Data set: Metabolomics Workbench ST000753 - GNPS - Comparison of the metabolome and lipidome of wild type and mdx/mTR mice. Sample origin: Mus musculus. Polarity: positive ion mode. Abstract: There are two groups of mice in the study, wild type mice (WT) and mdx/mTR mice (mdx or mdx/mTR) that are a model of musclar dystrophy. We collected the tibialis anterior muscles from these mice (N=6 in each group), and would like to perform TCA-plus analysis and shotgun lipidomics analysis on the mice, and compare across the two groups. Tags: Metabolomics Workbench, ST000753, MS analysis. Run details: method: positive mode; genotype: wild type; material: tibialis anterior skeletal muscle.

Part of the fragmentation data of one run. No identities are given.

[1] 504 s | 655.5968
# strong, 30-100%
381.2994 382.3015 384.3200 550.4873
# medium, 5-30%
311.2372 355.2812 356.2877 383.3143 385.2778 409.3273 410.3333 549.4824 637.5477 637.6320
# weak, 0-5%
59.0633 327.3274 329.2411 578.5204 619.6241 653.4890

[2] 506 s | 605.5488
# strong, 30-100%
264.2680 265.2702 587.5912
# medium, 5-30%
252.2669 253.2705 282.2792 283.2816 575.5892

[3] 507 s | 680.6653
# strong, 30-100%
381.3000 383.3154 407.3158 409.3313 575.5025 663.4534
# medium, 5-30%
59.0632 263.2368 495.2656 547.4706 551.3273 607.3885
# weak, 0-5%
435.3475 439.2018 604.6055 663.5522

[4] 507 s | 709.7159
# strong, 30-100%
709.7094
# medium, 5-30%
88.1131 604.6002
# weak, 0-5%
59.0637 60.0654 264.2670 437.3282 586.5925 614.6042 622.6002 622.6255 632.6340 633.6255 664.4374 664.4722 707.4260

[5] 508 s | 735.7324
# strong, 30-100%
88.1129 735.7324
# medium, 5-30%
184.0725 630.6154 648.6292
# weak, 0-5%
185.0746 264.2673 282.2809 612.6078 733.3951

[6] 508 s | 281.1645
# strong, 30-100%
149.0235 150.0263 151.0279 281.1678
# medium, 5-30%
206.0878 207.0896
# weak, 0-5%
121.0304 122.0305 123.0388 205.0791 205.0897

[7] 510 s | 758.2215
# strong, 30-100%
758.2204
# medium, 5-30%
281.0504 341.0173 355.0688 415.0343 429.0866 503.1050
# weak, 0-5%
147.0651 184.0718 207.0303 221.0838 267.0007 295.1036 326.9663 741.1865 755.7979

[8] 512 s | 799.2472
# strong, 30-100%
799.2444
# medium, 5-30%
59.0628 392.2893
# weak, 0-5%
59.0734 149.0231 150.0226 184.0723 279.1539 279.1655 391.2845 739.4887 740.4387 740.5591 756.4702 756.5051 782.5382

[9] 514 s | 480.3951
# strong, 30-100%
88.1122 480.3954
# medium, 5-30%
89.1160 167.9936 439.3052 463.3974 463.4765
# weak, 0-5%
90.0964 90.1185 207.0332 223.0692 297.0787 424.4160 445.2729 462.2424 463.1252 463.3448 463.3738 463.4410 463.4507

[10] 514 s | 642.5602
# strong, 30-100%
369.3000 642.5675
# medium, 5-30%
383.3165 397.3297 523.4702 537.4870 551.4934 607.5599
# weak, 0-5%
239.2360 309.2808 313.2706 341.3085 342.3284 355.2845 369.3386 385.2682 519.4551 575.5587 625.5414 625.5701 625.5923

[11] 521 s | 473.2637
# strong, 30-100%
473.2667
# medium, 5-30%
59.0622 413.2679
# weak, 0-5%
59.0725 413.2434

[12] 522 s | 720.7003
# strong, 30-100%
421.3301 423.3460 601.5164
# medium, 5-30%
184.0756 263.2394 579.5367 703.5862 720.6993
# weak, 0-5%
59.0621 137.1309 311.2582 435.3446 449.3732 547.4749 587.5161 685.5817 718.3117

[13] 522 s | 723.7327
# strong, 30-100%
663.4548 723.7341
# medium, 5-30%
59.0631 88.1139 495.2639 551.3375 607.3859 618.6176 636.6274 706.4979
# weak, 0-5%
423.3300 424.3405 600.6230 604.5318 607.4108 608.3884 664.4719 670.6913 688.7019

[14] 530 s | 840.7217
# strong, 30-100%
782.5646 822.7128
# medium, 5-30%
184.0714 264.2657 655.5681 660.6680 699.5316 763.5056 822.7554
# weak, 0-5%
550.4819 660.6924 678.6529 775.5342 781.6040 781.6270 782.6307 793.5483 805.6887 822.5994 823.7474

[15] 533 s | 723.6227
# strong, 30-100%
663.4489 723.6225
# medium, 5-30%
59.0628 495.2578 551.3290 607.3882 632.6349 650.6395 706.5010
# weak, 0-5%
74.0981 264.2696 614.6139 664.4580

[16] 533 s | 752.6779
# strong, 30-100%
88.1133 632.6366 650.6467 711.3689
# medium, 5-30%
59.0626 89.1162 102.1286 103.0867 264.2668 389.3064 392.3022 599.4943 599.5471 603.6321 611.5253 611.5649 614.6317 633.6204 633.6425 651.6368 651.6675 685.6714 711.3923 711.4190 717.5804 717.6833 750.1861
# weak, 0-5%
103.1310

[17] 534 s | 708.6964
# strong, 30-100%
409.3322 411.3470 435.3467 575.5037 603.5344
# medium, 5-30%
59.0630 263.2386 407.3134 632.6335
# weak, 0-5%
265.2536 437.3651 650.6437 691.5861

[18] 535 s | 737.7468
# strong, 30-100%
737.7491
# medium, 5-30%
88.1127 632.6349 650.6368
# weak, 0-5%
59.0630 184.0756 264.2667 431.2866 432.2801 436.3403 437.3530 438.3602 439.3724 440.3751 465.3786 579.5297 603.5294 604.5298 614.6276 684.5394 684.5727 702.5768 720.5002 720.5325

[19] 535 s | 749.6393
# strong, 30-100%
749.6350
# medium, 5-30%
59.0629 632.6312
# weak, 0-5%
184.0701 264.2691 364.2574 365.2588 385.2669 386.2838 608.4881 650.6093 650.6456 714.7098 747.2568

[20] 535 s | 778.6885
# strong, 30-100%
743.6172
# medium, 5-30%
88.1137 184.0723 221.0467 237.0461 387.2833 473.3245 491.3338 575.4991 725.6158 743.7213 761.6249 761.6492
# weak, 0-5%
193.0132 392.3010 461.2813 489.3238 505.3825 547.4714 549.4699 637.5118 637.5391 713.5491 713.5869 720.5228 725.7095 761.5874 761.6832

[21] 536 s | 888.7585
# strong, 30-100%
853.7269 888.7565
# medium, 5-30%
571.4720 573.4868 575.5025 599.5028 871.7344
# weak, 0-5%
261.2200 577.5126 591.4940 597.4905 601.5126 830.5670 835.7054

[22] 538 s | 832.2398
# strong, 30-100%
832.2393
# medium, 5-30%
281.0508 355.0688
# weak, 0-5%
147.0645 184.0723 207.0311 221.0841 266.9977 295.1000 326.9647 341.0156 400.9818 415.0354 429.0878 489.0531 503.1053 577.1263 691.6476 773.5074 815.2213

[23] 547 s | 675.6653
# strong, 30-100%
640.6271
# medium, 5-30%
360.3517 675.6662
# weak, 0-5%
658.6412

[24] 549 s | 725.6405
# strong, 30-100%
725.6344
# medium, 5-30%
59.0625 665.4602
# weak, 0-5%
88.1132 335.1209 335.1443 552.3198 608.3980 609.3749 664.4376 664.4758 665.4221 693.6033 707.7009 708.6248

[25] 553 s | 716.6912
# strong, 30-100%
716.6913
# medium, 5-30%
59.0627
# weak, 0-5%
639.6064 699.5975 714.4155

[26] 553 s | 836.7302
# strong, 30-100%
563.4665 651.5330 836.7297
# medium, 5-30%
184.0710 537.4464 549.4856 551.4984 565.4817 577.5139 591.4955 819.7061
# weak, 0-5%
185.0741 491.4034 521.4493 521.4697 523.4651 523.4815 547.4815 561.7043 575.5077 602.5283 602.5474 621.5031 776.5831 777.6094 778.5449 801.7186 834.0443

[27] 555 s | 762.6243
# strong, 30-100%
463.3773 465.3926 491.4093 547.4700 573.4857 575.5022 601.5162 680.6173
# medium, 5-30%
184.0730 489.3952 517.4243 519.4376 521.4585 545.4562 745.6357
# weak, 0-5%
263.2361 435.3461 467.4144 493.4217 629.5571 702.6096 760.2287

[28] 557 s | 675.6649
# strong, 30-100%
640.6282
# medium, 5-30%
360.3523 675.6657
# weak, 0-5%
658.6383

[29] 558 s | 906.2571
# strong, 30-100%
906.2594
# medium, 5-30%
355.0701 429.0884
# weak, 0-5%
207.0314 221.0831 266.9992 281.0513 295.1035 341.0168 400.9847 415.0358 489.0547 503.1078 577.1226 651.1470 889.2307

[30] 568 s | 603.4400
# strong, 30-100%
603.4412
# medium, 5-30%
197.0806
# weak, 0-5%
95.0867 109.1022 123.1182 147.1174 149.1355 161.1326 163.1491 173.1336 175.1463 187.1483 201.1637 203.1833 215.1818 217.1968 219.1039 229.1929 237.1115 243.2156 257.2318 263.1297 353.3166 407.3732 439.2794 571.4061 575.4387 585.4304

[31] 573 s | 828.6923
# strong, 30-100%
828.7015
# medium, 5-30%
211.0946 531.4393 557.4573 573.4844 645.4867 769.4799
# weak, 0-5%
203.1786 221.1885 311.2575 337.2719 533.4557 543.4470 545.4547 547.4736 555.4353 559.4720 561.4810 571.4714 585.4694 585.4928 587.4943 591.4986 597.4910 599.5013 613.5698 793.6723 811.6785

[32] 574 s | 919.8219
# strong, 30-100%
884.7708
# medium, 5-30%
598.4864 599.4996 600.5038 601.5191 602.5271 603.5272 604.5289 605.5369 605.5652 606.5427 606.5653 619.5242 620.5296 621.4893 622.5362 859.6135 859.7192 866.7741 902.7446 902.7895 916.8165

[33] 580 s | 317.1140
# strong, 30-100%
317.1135
# medium, 5-30%
256.9726
# weak, 0-5%
59.0611 71.0922 88.1111 300.2594

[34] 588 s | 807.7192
# strong, 30-100%
184.0724
# medium, 5-30%
59.0625 185.0758 553.4736
# weak, 0-5%
547.4775 804.9808

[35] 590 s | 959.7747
# strong, 30-100%
959.7795
# medium, 5-30%
899.6673
# weak, 0-5%
59.0628 547.4618 797.6656 874.6927 900.6597 901.7119 956.7507

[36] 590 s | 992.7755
# strong, 30-100%
992.7632
# medium, 5-30%
647.4976
# weak, 0-5%
88.1136 116.1459 311.2317 601.5116 631.5610 649.5045 673.4991 695.4938 823.6267 823.6706 824.6796 824.7188 825.6925 849.7013 850.6888 923.6915 924.7308 932.6560 957.7735 957.8281 975.6813 975.7199 975.7589 975.8153 975.8918 989.6924

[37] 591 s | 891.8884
# strong, 30-100%
88.1129 823.6812
# medium, 5-30%
89.1160 547.4573 548.4650 576.5118 577.5219 578.5313 604.5370 615.4835 617.5165 618.5316 786.7790 804.5485 804.7552 849.6721 874.7353 874.7717

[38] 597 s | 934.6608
# strong, 30-100%
876.7130 934.6708
# medium, 5-30%
849.6925
# weak, 0-5%
587.5052 588.5082 589.5081 852.6995 917.7501

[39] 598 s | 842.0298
# strong, 30-100%
533.4418 549.4869 551.5094 741.0297 823.8197 842.0287
# medium, 5-30%
88.1132 102.1263 184.0679 535.4746 537.4623 552.5132 561.4696 573.4767 585.4778 599.5134

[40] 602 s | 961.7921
# strong, 30-100%
961.7921
# medium, 5-30%
901.6912
# weak, 0-5%
59.0624 876.6956 876.7253 903.7339 926.8173 944.8127 958.7116

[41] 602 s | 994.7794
# strong, 30-100%
116.1418 649.5011 926.7258
# medium, 5-30%
88.1151 115.0840 116.1060 549.5060 551.5062 597.4852 598.5034 601.5039 647.5054 649.5203 649.5456 651.5386 822.7356 846.7392 881.7177 905.6557 977.6373 977.7665 977.8162
# weak, 0-5%
89.0712 549.4812

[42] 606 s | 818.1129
# strong, 30-100%
184.0716 519.4362 520.5503 545.4546 547.4694 755.8087 781.7755 783.6491 800.7688
# medium, 5-30%
429.0901 573.4785 753.7380

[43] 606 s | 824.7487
# strong, 30-100%
824.7487
# medium, 5-30%
525.4745 526.4767 549.4781 550.4798 551.4858 552.4940 553.4986 577.5109 578.5126 579.5195
# weak, 0-5%
522.4597 523.4645 524.4706 527.4838 548.4756 575.4918 576.5059 580.5284 607.5422 807.7211

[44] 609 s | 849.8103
# strong, 30-100%
549.4808 550.4884 551.4937 552.4968 574.4913 575.4948 576.5008 577.5093 578.5120 832.7380
# medium, 5-30%
548.4731 573.4869 602.5201 603.5242 604.5274
# weak, 0-5%
263.2365 264.2408 547.4699 553.5084 579.5214 814.7314 847.0467

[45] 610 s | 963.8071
# strong, 30-100%
963.8113
# medium, 5-30%
878.7304
# weak, 0-5%
59.0626 592.5613 601.5289 620.5934 685.4342 862.7617 903.7397 905.7534

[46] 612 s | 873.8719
# strong, 30-100%
573.4863 574.4894 575.5005 576.5042 578.5198 599.5015 600.5050 601.5178 602.5196 856.7449
# medium, 5-30%
261.2214 263.2369 577.5175 838.7370 870.9863
# weak, 0-5%
239.2365 245.2265 262.2250 264.2403 265.2527 313.2738 314.2771 319.2633 337.2741 338.2776 339.2895 550.4910 604.5367

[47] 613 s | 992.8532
# strong, 30-100%
992.8568
# medium, 5-30%
88.1130
# weak, 0-5%
932.6750 975.7109 975.7469

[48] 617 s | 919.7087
# strong, 30-100%
88.1132 613.8904 614.8958
# medium, 5-30%
89.1161 919.7000
# weak, 0-5%
89.0717 615.9041 902.7738

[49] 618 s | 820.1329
# strong, 30-100%
547.4632 802.7742
# medium, 5-30%
88.1086 184.0790 520.5469 546.4795 549.4812

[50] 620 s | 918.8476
# strong, 30-100%
88.1129 613.8915 918.8452
# medium, 5-30%
614.8950
# weak, 0-5%
612.8862 915.8997

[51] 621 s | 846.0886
# strong, 30-100%
547.4620 548.4714 549.4805 575.4996
# medium, 5-30%
572.4732 573.4852 573.5043 574.4880 574.5131 601.5273 828.7206
